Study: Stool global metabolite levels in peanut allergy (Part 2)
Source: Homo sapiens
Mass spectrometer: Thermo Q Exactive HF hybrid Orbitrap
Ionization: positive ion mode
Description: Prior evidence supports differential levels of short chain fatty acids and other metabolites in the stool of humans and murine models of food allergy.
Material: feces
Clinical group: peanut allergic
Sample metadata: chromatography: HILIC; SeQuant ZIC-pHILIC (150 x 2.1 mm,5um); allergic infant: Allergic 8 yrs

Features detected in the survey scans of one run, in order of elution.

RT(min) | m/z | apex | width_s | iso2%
5.96 | 211.108 | 3.7e5 | 12 | -
5.96 | 209.129 | 2.7e5 | 26 | -
5.96 | 270.133 | 2.5e5 | 77 | -
5.96 | 258.135 | 2.3e5 | 40 | -
5.96 | 174.149 | 1.8e5 | 23 | -
5.96 | 224.127 | 1.6e5 | 17 | -
5.96 | 202.181 | 1.5e5 | 14 | -
5.96 | 225.096 | 1.4e5 | 8 | -
5.96 | 282.144 | 1.3e5 | 35 | -
5.96 | 243.085 | 1.2e5 | 19 | -
5.96 | 201.076 | 1.1e5 | 55 | -
5.96 | 266.107 | 1.1e5 | 29 | -
5.96 | 221.102 | 1.1e5 | 18 | -
5.98 | 228.087 | 7.7e5 | 19 | -
5.98 | 161.101 | 5.8e5 | 27 | -
5.98 | 216.087 | 3.0e5 | 23 | -
5.98 | 256.129 | 2.4e5 | 33 | -
5.98 | 185.082 | 1.9e5 | 53 | -
5.98 | 284.114 | 1.4e5 | 37 | -
5.98 | 250.092 | 1.4e5 | 28 | -
5.98 | 273.109 | 1.2e5 | 27 | -
5.98 | 154.087 | 1.2e5 | 42 | -
6.02 | 222.087 | 2.6e5 | 8 | -
6.02 | 209.129 | 2.0e5 | 15 | -
6.02 | 256.138 | 2.0e5 | 31 | -
6.04 | 152.071 | 2.1e5 | 28 | -
6.04 | 256.140 | 2.1e5 | 21 | -
6.04 | 265.146 | 1.9e5 | 36 | -
6.04 | 194.081 | 1.7e5 | 43 | -
6.04 | 284.112 | 1.3e5 | 49 | -
6.04 | 195.077 | 1.2e5 | 43 | -
6.04 | 250.095 | 1.2e5 | 23 | -
6.04 | 187.061 | 1.1e5 | 35 | -
6.07 | 115.076 | 3.9e5 | 18 | -
6.07 | 240.123 | 2.8e5 | 16 | -
6.07 | 142.087 | 2.5e5 | 26 | -
6.07 | 270.135 | 2.5e5 | 33 | -
6.07 | 218.103 | 2.4e5 | 26 | -
6.07 | 229.156 | 2.3e5 | 16 | -
6.07 | 216.087 | 2.1e5 | 9 | -
6.07 | 230.121 | 1.3e5 | 13 | -
6.07 | 298.141 | 1.2e5 | 26 | -
6.07 | 229.065 | 1.2e5 | 18 | -
6.09 | 268.105 | 7.6e5 | 20 | -
6.09 | 256.129 | 4.8e5 | 14 | -
6.09 | 211.108 | 4.2e5 | 16 | -
6.09 | 300.154 | 4.2e5 | 45 | -
6.09 | 256.119 | 4.1e5 | 28 | -
6.09 | 180.066 | 3.5e5 | 25 | -
6.09 | 227.103 | 3.4e5 | 13 | -
6.09 | 190.050 | 2.9e5 | 20 | -
6.09 | 88.022 | 2.6e5 | 16 | -
6.09 | 305.123 | 2.6e5 | 27 | -
6.09 | 289.117 | 1.9e5 | 24 | -
6.09 | 261.096 | 1.7e5 | 21 | -
6.09 | 227.140 | 1.7e5 | 41 | -
6.09 | 229.065 | 1.6e5 | 15 | -
6.09 | 157.087 | 1.5e5 | 50 | -
6.09 | 170.093 | 1.4e5 | 17 | -
6.09 | 280.131 | 1.2e5 | 26 | -
6.09 | 237.124 | 1.1e5 | 26 | -
6.11 | 222.088 | 3.7e5 | 24 | -
6.11 | 256.117 | 3.6e5 | 30 | -
6.11 | 256.081 | 2.5e5 | 21 | -
6.11 | 289.120 | 2.4e5 | 25 | -
6.11 | 214.119 | 2.3e5 | 22 | -
6.11 | 248.113 | 1.8e5 | 39 | -
6.11 | 276.146 | 1.5e5 | 57 | -
6.11 | 191.128 | 1.4e5 | 31 | -
6.11 | 305.185 | 1.1e5 | 64 | -
6.15 | 170.057 | 5.3e5 | 16 | -
6.15 | 257.113 | 5.0e5 | 22 | -
6.15 | 243.097 | 1.2e5 | 26 | -
6.18 | 204.110 | 2.6e5 | 16 | -
6.18 | 201.095 | 2.5e5 | 24 | -
6.18 | 134.028 | 1.8e5 | 20 | -
6.20 | 227.103 | 3.7e5 | 20 | -
6.20 | 246.134 | 3.1e5 | 42 | -
6.20 | 211.083 | 1.7e5 | 15 | -
6.20 | 251.101 | 1.6e5 | 21 | -
6.20 | 218.139 | 1.3e5 | 29 | -
6.20 | 236.093 | 1.3e5 | 47 | -
6.20 | 173.129 | 1.2e5 | 19 | -
6.20 | 280.128 | 1.1e5 | 30 | -
6.22 | 306.132 | 3.2e5 | 30 | 18
6.22 | 99.056 | 2.7e5 | 14 | -
6.22 | 240.124 | 2.1e5 | 20 | -
6.22 | 152.129 | 1.9e5 | 24 | -
6.22 | 246.171 | 1.8e5 | 29 | -
6.22 | 278.122 | 1.5e5 | 24 | -
6.22 | 298.175 | 1.3e5 | 28 | -
6.22 | 290.173 | 1.2e5 | 68 | -
6.24 | 257.114 | 6.7e5 | 16 | -
6.24 | 213.124 | 4.4e5 | 39 | -
6.24 | 256.082 | 3.7e5 | 19 | -
6.24 | 268.105 | 3.5e5 | 8 | -
6.24 | 99.056 | 3.2e5 | 16 | -
6.24 | 188.080 | 2.0e5 | 19 | -
6.24 | 268.128 | 1.4e5 | 13 | -
6.24 | 219.088 | 1.3e5 | 32 | -
6.24 | 210.076 | 1.2e5 | 13 | -
6.24 | 282.142 | 1.2e5 | 34 | -
6.24 | 214.155 | 1.1e5 | 24 | -
6.26 | 256.130 | 6.0e5 | 18 | -
6.26 | 300.157 | 4.1e5 | 46 | -
6.26 | 305.126 | 3.5e5 | 19 | -
6.26 | 224.129 | 3.0e5 | 25 | -
6.26 | 189.074 | 2.6e5 | 12 | -
6.26 | 188.038 | 2.3e5 | 20 | -
6.26 | 184.119 | 1.9e5 | 11 | -
6.26 | 236.185 | 1.7e5 | 65 | -
6.26 | 126.056 | 1.5e5 | 39 | -
6.26 | 76.040 | 1.5e5 | 20 | -
6.26 | 166.108 | 1.5e5 | 17 | -
6.26 | 236.091 | 1.5e5 | 32 | -
6.26 | 282.135 | 1.4e5 | 39 | -
6.26 | 167.046 | 1.3e5 | 15 | -
6.26 | 88.076 | 1.2e5 | 27 | -
6.26 | 352.137 | 1.1e5 | 26 | -
6.29 | 306.135 | 3.9e5 | 30 | -
6.29 | 192.087 | 2.7e5 | 24 | -
6.29 | 222.088 | 2.7e5 | 10 | -
6.29 | 246.169 | 2.2e5 | 20 | -
6.29 | 227.111 | 1.9e5 | 26 | -
6.29 | 298.178 | 1.2e5 | 24 | -
6.31 | 184.118 | 1.9e5 | 13 | -
6.31 | 304.138 | 1.1e5 | 50 | -
6.33 | 227.140 | 1.7e5 | 18 | -
6.33 | 330.153 | 1.1e5 | 36 | -
6.35 | 231.170 | 3.5e5 | 7 | -
6.35 | 171.150 | 3.2e5 | 38 | -
6.35 | 214.069 | 2.9e5 | 17 | -
6.35 | 143.082 | 2.7e5 | 48 | -
6.35 | 230.048 | 2.3e5 | 5 | -
6.35 | 173.093 | 2.3e5 | 42 | -
6.35 | 255.135 | 1.8e5 | 53 | -
6.35 | 220.137 | 1.6e5 | 24 | -
6.35 | 201.096 | 1.5e5 | 25 | -
6.35 | 221.092 | 1.3e5 | 21 | -
6.35 | 290.125 | 1.2e5 | 35 | -
6.38 | 206.103 | 6.2e5 | 34 | -
6.38 | 169.098 | 2.9e5 | 33 | -
6.38 | 195.113 | 2.0e5 | 33 | -
6.38 | 253.119 | 2.0e5 | 32 | -
6.38 | 282.132 | 1.8e5 | 43 | -
6.38 | 254.123 | 1.7e5 | 28 | -
6.38 | 152.071 | 1.6e5 | 21 | -
6.38 | 217.119 | 1.5e5 | 14 | -
6.38 | 150.113 | 1.4e5 | 16 | -
6.38 | 208.097 | 1.2e5 | 28 | -
6.40 | 114.055 | 5.5e5 | 27 | -
6.40 | 211.109 | 1.9e5 | 20 | -
6.40 | 279.133 | 1.7e5 | 39 | -
6.40 | 279.135 | 1.7e5 | 31 | -
6.40 | 304.141 | 1.3e5 | 28 | -
6.40 | 290.170 | 1.2e5 | 50 | -
6.43 | 230.049 | 3.5e5 | 17 | -
6.43 | 302.159 | 1.6e5 | 35 | -
6.43 | 269.114 | 1.1e5 | 38 | -
6.46 | 267.124 | 1.5e5 | 22 | -
6.48 | 131.071 | 3.0e5 | 16 | -
6.48 | 214.091 | 2.3e5 | 43 | -
6.48 | 302.161 | 1.6e5 | 30 | -
6.48 | 278.125 | 1.4e5 | 53 | -
6.48 | 173.081 | 1.1e5 | 50 | -
6.50 | 226.128 | 3.7e5 | 18 | -
6.50 | 248.150 | 2.8e5 | 14 | -
6.50 | 260.091 | 2.5e5 | 19 | -
6.50 | 163.040 | 1.4e5 | 15 | -
6.50 | 210.077 | 1.3e5 | 16 | -
6.50 | 243.105 | 1.2e5 | 13 | -
6.52 | 112.040 | 1.5e5 | 14 | -
6.52 | 86.061 | 1.2e5 | 17 | -
6.55 | 260.161 | 4.6e5 | 7 | -
6.55 | 198.113 | 4.6e5 | 64 | -
6.55 | 237.088 | 4.6e5 | 13 | -
6.55 | 227.103 | 3.3e5 | 30 | -
6.55 | 226.129 | 3.1e5 | 25 | -
6.55 | 255.146 | 2.8e5 | 17 | -
6.55 | 234.097 | 2.7e5 | 16 | -
6.55 | 167.082 | 2.4e5 | 36 | -
6.55 | 264.099 | 2.2e5 | 20 | -
6.55 | 196.061 | 1.6e5 | 19 | -
6.55 | 258.146 | 1.4e5 | 31 | -
6.57 | 180.102 | 6.8e5 | 22 | -
6.57 | 192.066 | 5.2e5 | 18 | -
6.57 | 237.086 | 4.4e5 | 14 | -
6.57 | 231.084 | 4.1e5 | 18 | -
6.57 | 260.093 | 2.8e5 | 15 | -
6.57 | 164.071 | 2.4e5 | 19 | -
6.57 | 230.151 | 2.3e5 | 19 | -
6.57 | 234.098 | 2.1e5 | 18 | -
6.57 | 220.138 | 2.1e5 | 23 | -
6.57 | 199.072 | 1.8e5 | 20 | -
6.57 | 264.097 | 1.8e5 | 22 | -
6.57 | 258.144 | 1.4e5 | 23 | -
6.57 | 139.043 | 1.2e5 | 13 | -
6.60 | 188.129 | 6.9e5 | 24 | -
6.60 | 152.129 | 1.7e5 | 10 | -
6.60 | 228.145 | 1.3e5 | 16 | -
